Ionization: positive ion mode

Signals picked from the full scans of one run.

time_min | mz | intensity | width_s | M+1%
0.13 | 143.962 | 2.2e1 | 10 | -
0.18 | 145.936 | 2.1e1 | 5 | -
0.27 | 130.967 | 4.6e1 | 26 | -
0.28 | 145.929 | 2.6e1 | 5 | -
0.34 | 117.937 | 3.3e1 | 9 | -
0.39 | 145.933 | 2.2e1 | 7 | -
0.43 | 118.946 | 1.8e1 | 9 | -
0.45 | 143.960 | 2.4e1 | 21 | -
0.49 | 186.956 | 2.7e1 | 10 | -
0.60 | 186.953 | 2.4e1 | 5 | -
0.63 | 128.951 | 3.5e1 | 13 | -
0.64 | 145.933 | 2.8e1 | 5 | -
0.66 | 128.955 | 2.9e1 | 4 | -
0.67 | 112.112 | 2.2e1 | 3 | -
0.68 | 129.141 | 2.9e1 | 3 | -
0.70 | 356.934 | 2.5e1 | 4 | -
0.71 | 757.831 | 8.0e1 | 3 | -
0.71 | 615.866 | 7.7e1 | 4 | -
0.71 | 752.855 | 7.3e1 | 4 | -
0.71 | 583.891 | 6.8e1 | 4 | -
0.71 | 442.874 | 5.8e1 | 4 | -
0.71 | 646.836 | 5.3e1 | 3 | 57
0.71 | 867.834 | 4.9e1 | 4 | -
0.71 | 841.834 | 4.7e1 | 3 | -
0.71 | 185.961 | 4.5e1 | 2 | -
0.71 | 900.797 | 4.3e1 | 3 | -
0.71 | 725.869 | 3.8e1 | 4 | -
0.71 | 698.872 | 3.6e1 | 4 | -
0.71 | 475.776 | 3.4e1 | 3 | -
0.71 | 636.805 | 3.2e1 | 4 | -
0.71 | 839.852 | 3.2e1 | 2 | -
0.71 | 956.787 | 3.1e1 | 3 | -
0.71 | 902.776 | 2.9e1 | 4 | -
0.71 | 810.832 | 2.7e1 | 2 | -
0.71 | 149.954 | 2.4e1 | 5 | -
0.71 | 656.831 | 1.8e1 | 5 | -
0.71 | 153.953 | 1.7e1 | 4 | -
0.72 | 753.859 | 7.9e1 | 3 | -
0.72 | 557.856 | 7.9e1 | 4 | -
0.72 | 129.035 | 7.5e1 | 3 | -
0.72 | 528.886 | 7.4e1 | 4 | -
0.72 | 871.817 | 7.1e1 | 3 | -
0.72 | 727.860 | 6.7e1 | 3 | -
0.72 | 110.318 | 6.7e1 | 3 | -
0.72 | 451.901 | 6.3e1 | 3 | -
0.72 | 446.827 | 6.1e1 | 4 | -
0.72 | 483.851 | 6.1e1 | 3 | -
0.72 | 675.812 | 5.8e1 | 3 | -
0.72 | 726.857 | 5.8e1 | 3 | -
0.72 | 298.941 | 5.8e1 | 4 | -
0.72 | 786.815 | 5.7e1 | 3 | -
0.72 | 481.860 | 5.3e1 | 4 | -
0.72 | 454.891 | 4.8e1 | 2 | -
0.72 | 728.853 | 4.6e1 | 4 | -
0.72 | 901.794 | 4.5e1 | 3 | -
0.72 | 105.005 | 4.4e1 | 5 | -
0.72 | 110.679 | 4.2e1 | 3 | -
0.72 | 568.844 | 4.2e1 | 4 | -
0.72 | 714.788 | 3.9e1 | 4 | -
0.72 | 870.322 | 3.8e1 | 3 | 68
0.72 | 985.792 | 3.7e1 | 3 | -
0.72 | 713.794 | 3.6e1 | 2 | -
0.72 | 812.835 | 3.5e1 | 4 | -
0.72 | 242.000 | 3.5e1 | 4 | -
0.72 | 843.821 | 3.3e1 | 4 | -
0.72 | 897.789 | 3.3e1 | 2 | -
0.72 | 1041.792 | 2.8e1 | 2 | -
0.72 | 730.838 | 2.8e1 | 4 | -
0.72 | 928.801 | 2.8e1 | 3 | -
0.72 | 110.545 | 2.7e1 | 3 | -
0.72 | 1114.757 | 2.3e1 | 3 | -
0.72 | 716.782 | 2.2e1 | 3 | -
0.72 | 422.890 | 2.2e1 | 3 | -
0.72 | 1186.742 | 2.1e1 | 3 | -
0.72 | 476.776 | 2.0e1 | 3 | -
0.72 | 769.819 | 2.0e1 | 3 | -
0.72 | 156.012 | 1.9e1 | 4 | -
0.73 | 416.871 | 8.0e1 | 3 | -
0.73 | 496.905 | 7.3e1 | 4 | -
0.73 | 445.827 | 7.2e1 | 3 | -
0.73 | 256.942 | 7.1e1 | 3 | -
0.73 | 123.043 | 4.4e1 | 5 | -
0.73 | 115.992 | 4.1e1 | 4 | -
0.73 | 152.041 | 3.7e1 | 4 | -
0.73 | 116.988 | 3.7e1 | 4 | -
0.73 | 681.844 | 3.6e1 | 4 | -
0.73 | 484.849 | 3.3e1 | 3 | -
0.73 | 729.840 | 3.2e1 | 4 | -
0.73 | 110.264 | 3.1e1 | 3 | -
0.73 | 811.845 | 2.8e1 | 3 | -
0.73 | 828.808 | 2.7e1 | 3 | -
0.73 | 265.934 | 2.7e1 | 3 | -
0.73 | 927.814 | 2.6e1 | 3 | -
0.73 | 1043.767 | 1.9e1 | 3 | -
0.74 | 558.845 | 6.0e1 | 4 | -
0.74 | 453.899 | 5.5e1 | 4 | -
0.74 | 100.026 | 5.3e1 | 5 | -
0.74 | 133.001 | 5.1e1 | 5 | -
0.74 | 783.814 | 5.0e1 | 4 | -
0.74 | 368.876 | 5.0e1 | 4 | -
0.74 | 680.831 | 4.5e1 | 3 | -
0.74 | 873.805 | 4.0e1 | 3 | -
0.74 | 569.843 | 4.0e1 | 3 | -
0.74 | 369.874 | 3.2e1 | 4 | -
0.74 | 1071.773 | 2.2e1 | 3 | -
0.74 | 939.774 | 1.8e1 | 4 | -
0.74 | 1127.780 | 1.7e1 | 3 | -
0.74 | 226.991 | 6.1e1 | 4 | -
0.74 | 637.809 | 3.3e1 | 3 | -
0.74 | 799.804 | 2.5e1 | 3 | -
0.74 | 285.897 | 1.9e1 | 4 | -
0.79 | 207.893 | 6.8e1 | 3 | -
0.83 | 188.896 | 6.0e1 | 2 | -
0.85 | 176.895 | 4.1e1 | 3 | -
0.85 | 120.066 | 5.8e1 | 4 | -
0.85 | 312.824 | 3.5e1 | 3 | -
0.86 | 348.777 | 7.8e1 | 4 | -
0.86 | 388.902 | 3.5e1 | 2 | -
0.86 | 544.737 | 3.1e1 | 3 | -
0.87 | 149.067 | 6.0e1 | 3 | -
0.87 | 217.021 | 2.1e1 | 2 | -
0.90 | 249.038 | 6.3e1 | 4 | -
0.93 | 134.047 | 6.0e1 | 6 | -
0.93 | 1006.827 | 6.0e1 | 2 | -
0.93 | 448.164 | 5.2e1 | 4 | -
0.93 | 109.028 | 3.9e1 | 4 | -
0.93 | 519.176 | 2.9e1 | 2 | -
0.94 | 322.084 | 8.0e1 | 3 | -
0.94 | 136.064 | 7.4e1 | 2 | -
0.94 | 1578.987 | 7.4e1 | 2 | -
0.94 | 337.086 | 6.6e1 | 3 | -
0.94 | 152.056 | 6.0e1 | 2 | -
0.94 | 462.182 | 5.6e1 | 4 | -
0.94 | 1227.373 | 5.2e1 | 3 | -
0.94 | 525.666 | 5.2e1 | 4 | -
0.95 | 265.017 | 7.8e1 | 8 | -
0.95 | 576.101 | 5.3e1 | 3 | -
0.95 | 381.544 | 5.3e1 | 3 | -
0.95 | 354.106 | 5.0e1 | 3 | -
0.95 | 1527.383 | 4.2e1 | 4 | -
0.95 | 351.070 | 3.4e1 | 4 | -
0.95 | 133.062 | 3.1e1 | 3 | -
0.96 | 836.133 | 3.6e1 | 4 | -
0.96 | 185.010 | 5.1e1 | 3 | -
0.96 | 499.114 | 5.1e1 | 3 | -
0.96 | 861.117 | 4.7e1 | 5 | -
0.96 | 860.118 | 4.2e1 | 6 | -
0.96 | 455.011 | 4.1e1 | 3 | -
0.96 | 482.026 | 4.1e1 | 3 | -
0.96 | 304.153 | 2.8e1 | 2 | -
0.98 | 169.015 | 6.8e1 | 3 | -
0.98 | 585.104 | 5.7e1 | 2 | -
0.98 | 219.027 | 2.8e1 | 3 | -
0.98 | 363.003 | 2.4e1 | 3 | -
0.99 | 607.085 | 4.9e1 | 3 | -
1.00 | 758.995 | 3.0e1 | 3 | -
1.01 | 174.890 | 4.0e1 | 3 | -
1.01 | 499.108 | 4.0e1 | 3 | -
1.01 | 501.028 | 6.8e1 | 6 | -
1.01 | 212.848 | 3.1e1 | 5 | -
1.02 | 264.025 | 3.2e1 | 5 | -
1.02 | 979.068 | 2.4e1 | 5 | -
1.03 | 463.062 | 5.3e1 | 15 | -
1.03 | 174.895 | 4.0e1 | 5 | -
1.03 | 219.027 | 3.1e1 | 6 | -
1.03 | 874.082 | 1.9e1 | 7 | -
1.03 | 690.877 | 1.7e1 | 4 | -
1.04 | 230.991 | 3.7e1 | 5 | -
1.04 | 837.117 | 2.3e1 | 3 | -
1.04 | 203.055 | 2.2e1 | 4 | -
1.04 | 941.079 | 2.0e1 | 4 | -
1.05 | 518.003 | 2.8e1 | 4 | -
1.05 | 738.139 | 2.8e1 | 4 | -
1.05 | 979.084 | 2.1e1 | 3 | -
1.05 | 465.068 | 1.9e1 | 3 | -
1.05 | 335.067 | 1.8e1 | 3 | -
1.06 | 598.997 | 2.0e1 | 7 | -
1.06 | 776.115 | 1.9e1 | 5 | -
1.07 | 495.016 | 4.1e1 | 3 | -
1.07 | 279.042 | 3.1e1 | 4 | -
1.07 | 995.061 | 2.2e1 | 3 | -
1.07 | 576.084 | 1.7e1 | 4 | -
1.07 | 396.033 | 3.7e1 | 7 | -
1.07 | 275.991 | 3.5e1 | 5 | -
1.07 | 561.047 | 1.9e1 | 4 | -
1.09 | 433.022 | 1.8e1 | 4 | -
1.10 | 265.019 | 3.1e1 | 3 | -
1.10 | 335.063 | 2.2e1 | 5 | -
1.11 | 494.008 | 2.6e1 | 10 | -
1.11 | 115.041 | 2.1e1 | 7 | -
1.11 | 489.187 | 1.7e1 | 3 | -
1.12 | 561.037 | 2.2e1 | 5 | -
1.14 | 130.049 | 5.0e1 | 6 | -
1.15 | 291.024 | 2.5e1 | 4 | -
1.16 | 157.013 | 4.6e1 | 17 | -
1.16 | 277.971 | 3.4e1 | 3 | -
1.17 | 322.970 | 1.9e1 | 3 | -
1.18 | 230.992 | 3.2e1 | 7 | -
1.18 | 165.053 | 2.1e1 | 4 | -
1.18 | 147.077 | 3.9e1 | 6 | -
1.18 | 230.987 | 3.3e1 | 5 | -
1.21 | 139.038 | 2.3e1 | 3 | -
1.22 | 242.992 | 2.4e1 | 5 | -
1.23 | 543.136 | 4.2e1 | 7 | -
1.23 | 141.963 | 2.1e1 | 6 | -
1.23 | 275.994 | 3.1e1 | 5 | -
1.23 | 141.959 | 2.5e1 | 13 | -
1.25 | 325.042 | 7.0e1 | 3 | -
1.25 | 276.120 | 6.7e1 | 4 | -
1.25 | 363.002 | 5.9e1 | 4 | -
1.25 | 129.022 | 3.1e1 | 6 | -
1.28 | 230.995 | 2.5e1 | 7 | -
1.29 | 158.962 | 2.0e1 | 5 | -
1.30 | 277.104 | 6.2e1 | 3 | -
1.30 | 247.042 | 6.0e1 | 5 | -
1.30 | 396.041 | 2.8e1 | 9 | -
1.30 | 215.020 | 2.6e1 | 11 | -
1.31 | 174.076 | 2.8e1 | 5 | -
1.32 | 543.122 | 4.2e1 | 5 | -
1.32 | 147.074 | 1.9e1 | 11 | -
1.33 | 152.056 | 6.7e1 | 5 | -
1.33 | 460.203 | 5.1e1 | 3 | -
1.34 | 136.062 | 8.0e1 | 4 | -
1.34 | 514.127 | 4.8e1 | 4 | -
1.34 | 219.100 | 3.3e1 | 3 | -
1.34 | 115.040 | 2.4e1 | 10 | -
1.34 | 130.090 | 2.0e1 | 2 | -
1.34 | 261.058 | 7.7e1 | 12 | -
1.34 | 189.044 | 2.1e1 | 7 | -
1.34 | 279.035 | 1.7e1 | 7 | -
1.35 | 124.041 | 4.2e1 | 3 | -
1.35 | 189.040 | 2.4e1 | 15 | -
1.37 | 148.060 | 5.9e1 | 5 | -
1.38 | 139.006 | 4.7e1 | 6 | -
1.41 | 158.966 | 2.1e1 | 9 | -
1.43 | 141.960 | 3.0e1 | 10 | -
1.43 | 134.041 | 1.9e1 | 7 | -
1.44 | 277.032 | 6.2e1 | 6 | -
1.44 | 104.053 | 3.9e1 | 6 | -
1.45 | 247.046 | 2.8e1 | 5 | -
1.45 | 127.041 | 1.9e1 | 5 | -
1.45 | 263.014 | 3.1e1 | 6 | -
1.46 | 364.071 | 1.8e1 | 6 | -
1.47 | 148.063 | 3.8e1 | 12 | -
1.49 | 382.081 | 2.2e1 | 5 | -
1.50 | 308.097 | 2.0e1 | 3 | -
1.51 | 130.050 | 3.6e1 | 11 | -
1.51 | 307.080 | 1.8e1 | 4 | -
1.51 | 314.981 | 1.7e1 | 6 | -
1.51 | 405.983 | 4.8e1 | 5 | -
1.52 | 113.024 | 5.6e1 | 6 | -
1.52 | 244.990 | 2.6e1 | 3 | -
1.53 | 141.018 | 4.9e1 | 5 | -
1.53 | 462.977 | 3.6e1 | 5 | -
1.53 | 222.063 | 3.1e1 | 5 | -
1.53 | 452.984 | 3.0e1 | 5 | -
1.53 | 228.045 | 2.9e1 | 3 | -
1.53 | 187.024 | 2.4e1 | 5 | -
1.54 | 449.977 | 6.8e1 | 3 | -
1.54 | 143.035 | 5.8e1 | 7 | -
1.54 | 125.024 | 5.0e1 | 4 | -
1.54 | 450.977 | 3.5e1 | 9 | -
1.54 | 544.070 | 2.7e1 | 7 | -
1.54 | 123.010 | 1.7e1 | 4 | -
1.54 | 243.998 | 1.7e1 | 2 | -
1.55 | 175.026 | 2.5e1 | 7 | -
1.56 | 147.078 | 1.9e1 | 7 | -
1.56 | 589.067 | 2.9e1 | 4 | -
1.56 | 187.111 | 2.0e1 | 4 | -
1.57 | 230.993 | 6.0e1 | 7 | -
1.57 | 440.986 | 4.7e1 | 7 | -
1.57 | 248.032 | 3.8e1 | 4 | -
1.58 | 391.978 | 2.2e1 | 4 | -
1.59 | 111.008 | 6.0e1 | 7 | -
1.60 | 127.038 | 1.8e1 | 6 | -
1.61 | 104.107 | 3.3e1 | 10 | -
1.61 | 158.962 | 2.2e1 | 5 | -
1.62 | 229.154 | 4.5e1 | 8 | -
1.64 | 261.061 | 3.2e1 | 2 | -
1.70 | 261.058 | 2.8e1 | 3 | -
1.72 | 673.172 | 4.5e1 | 8 | -
1.72 | 348.069 | 4.3e1 | 8 | -
1.72 | 568.133 | 2.1e1 | 10 | -
1.74 | 141.961 | 3.6e1 | 12 | -
1.74 | 256.133 | 3.4e1 | 5 | -
1.75 | 229.158 | 3.2e1 | 6 | -
1.77 | 360.145 | 2.3e1 | 5 | -
1.79 | 124.050 | 6.4e1 | 6 | -
1.79 | 160.110 | 2.3e1 | 4 | -
1.79 | 128.954 | 2.2e1 | 19 | -
1.80 | 121.066 | 5.0e1 | 5 | -
1.81 | 696.084 | 6.5e1 | 5 | -
1.81 | 385.082 | 5.1e1 | 6 | -
1.81 | 323.583 | 3.0e1 | 4 | -
1.81 | 313.568 | 2.9e1 | 3 | -
1.81 | 278.565 | 2.2e1 | 4 | -
1.81 | 391.020 | 1.7e1 | 4 | -
1.82 | 538.124 | 7.2e1 | 4 | -
1.82 | 385.088 | 7.1e1 | 5 | -
1.82 | 697.088 | 4.8e1 | 4 | -
1.82 | 290.570 | 2.6e1 | 4 | -
1.82 | 556.135 | 2.5e1 | 4 | -
1.82 | 741.129 | 1.9e1 | 2 | -
1.83 | 816.283 | 5.2e1 | 3 | -
1.85 | 267.059 | 2.2e1 | 3 | -
1.87 | 241.156 | 7.7e1 | 13 | -
1.87 | 261.057 | 3.2e1 | 5 | -
1.87 | 213.126 | 2.1e1 | 6 | -
1.88 | 189.959 | 3.6e1 | 5 | -
1.88 | 524.191 | 3.6e1 | 7 | -
1.88 | 113.964 | 3.3e1 | 10 | -
1.88 | 356.079 | 1.7e1 | 5 | -
1.89 | 409.090 | 2.5e1 | 4 | -
1.89 | 666.074 | 7.8e1 | 2 | 53
1.89 | 119.050 | 5.7e1 | 5 | -
1.89 | 259.044 | 4.6e1 | 6 | -
1.89 | 245.035 | 3.8e1 | 5 | -
1.89 | 275.565 | 3.7e1 | 4 | -
1.89 | 243.050 | 3.4e1 | 4 | -
1.89 | 217.954 | 2.7e1 | 5 | -
1.89 | 269.560 | 1.9e1 | 3 | -
1.90 | 407.998 | 7.7e1 | 4 | -
1.90 | 269.159 | 7.5e1 | 3 | -
1.90 | 289.971 | 6.6e1 | 4 | -
1.90 | 298.566 | 5.8e1 | 4 | -
1.90 | 219.133 | 3.6e1 | 5 | -
1.90 | 290.978 | 3.4e1 | 4 | -
1.90 | 152.057 | 3.4e1 | 6 | -
1.90 | 275.015 | 3.2e1 | 3 | -
1.91 | 221.093 | 3.2e1 | 3 | -
1.91 | 213.981 | 2.2e1 | 3 | -
1.93 | 233.150 | 4.9e1 | 4 | -
1.93 | 142.051 | 3.1e1 | 3 | -
1.93 | 279.100 | 1.8e1 | 3 | -
1.94 | 189.124 | 3.2e1 | 5 | -
1.94 | 170.047 | 6.3e1 | 5 | -
1.95 | 169.016 | 5.2e1 | 4 | -
1.95 | 205.036 | 1.8e1 | 3 | -
1.97 | 462.255 | 4.8e1 | 4 | -
1.97 | 357.206 | 1.8e1 | 3 | -
1.99 | 260.163 | 5.8e1 | 4 | 21
1.99 | 247.134 | 3.4e1 | 6 | -
2.00 | 270.108 | 7.9e1 | 2 | -
2.00 | 411.013 | 2.4e1 | 3 | -
2.00 | 237.092 | 1.7e1 | 5 | -
2.00 | 219.135 | 4.7e1 | 3 | -
2.01 | 916.311 | 2.3e1 | 3 | -
2.02 | 158.964 | 4.5e1 | 11 | -
2.04 | 116.074 | 4.1e1 | 3 | -
2.04 | 781.319 | 1.9e1 | 3 | -
2.05 | 288.205 | 4.7e1 | 4 | -
2.05 | 385.258 | 2.7e1 | 3 | -
2.05 | 116.071 | 3.3e1 | 6 | -
2.05 | 193.129 | 2.1e1 | 4 | -
2.07 | 435.207 | 2.1e1 | 3 | -
2.11 | 153.017 | 1.7e1 | 3 | -
2.12 | 184.065 | 2.9e1 | 4 | -
2.13 | 171.029 | 3.5e1 | 4 | -
2.13 | 246.148 | 2.9e1 | 3 | -
2.17 | 422.111 | 3.7e1 | 4 | -
2.18 | 478.112 | 5.3e1 | 5 | -
2.20 | 241.155 | 3.1e1 | 3 | -
2.21 | 481.103 | 3.5e1 | 4 | -
2.22 | 141.960 | 5.5e1 | 30 | -
2.22 | 569.148 | 1.7e1 | 4 | -
2.22 | 568.135 | 5.6e1 | 4 | -
2.25 | 111.021 | 2.0e1 | 5 | -
2.25 | 186.957 | 1.7e1 | 11 | -
2.27 | 335.136 | 7.6e1 | 4 | -
2.27 | 491.198 | 3.3e1 | 3 | 36
2.29 | 160.077 | 8.1e1 | 4 | -
2.29 | 296.127 | 4.2e1 | 4 | -
2.29 | 209.046 | 2.4e1 | 3 | -
2.30 | 113.965 | 5.0e1 | 31 | -
2.32 | 166.083 | 2.4e1 | 4 | -
2.32 | 539.130 | 2.3e1 | 3 | -
2.33 | 189.123 | 7.0e1 | 5 | -
2.33 | 286.146 | 3.5e1 | 4 | -
2.34 | 331.205 | 1.9e1 | 3 | -
2.36 | 283.127 | 6.3e1 | 4 | -
2.38 | 314.188 | 2.8e1 | 4 | -
2.38 | 271.081 | 2.6e1 | 3 | -
2.38 | 325.089 | 1.7e1 | 4 | -
2.39 | 128.951 | 3.9e1 | 7 | -
2.39 | 162.023 | 1.8e1 | 5 | -
2.40 | 359.230 | 1.9e1 | 2 | -
2.41 | 318.168 | 4.5e1 | 5 | -
2.41 | 179.048 | 2.8e1 | 5 | -
2.43 | 535.124 | 3.0e1 | 4 | -
2.44 | 321.097 | 3.2e1 | 3 | -
2.46 | 375.198 | 3.7e1 | 3 | -
2.47 | 158.963 | 7.5e1 | 55 | -
2.49 | 288.193 | 2.7e1 | 3 | -
2.52 | 128.954 | 4.2e1 | 5 | -
2.53 | 247.962 | 1.7e1 | 2 | -
2.54 | 279.103 | 4.8e1 | 2 | -
2.55 | 534.221 | 4.1e1 | 2 | -
2.56 | 103.054 | 6.2e1 | 3 | -
2.56 | 322.212 | 6.2e1 | 3 | -
2.56 | 107.051 | 4.4e1 | 3 | -
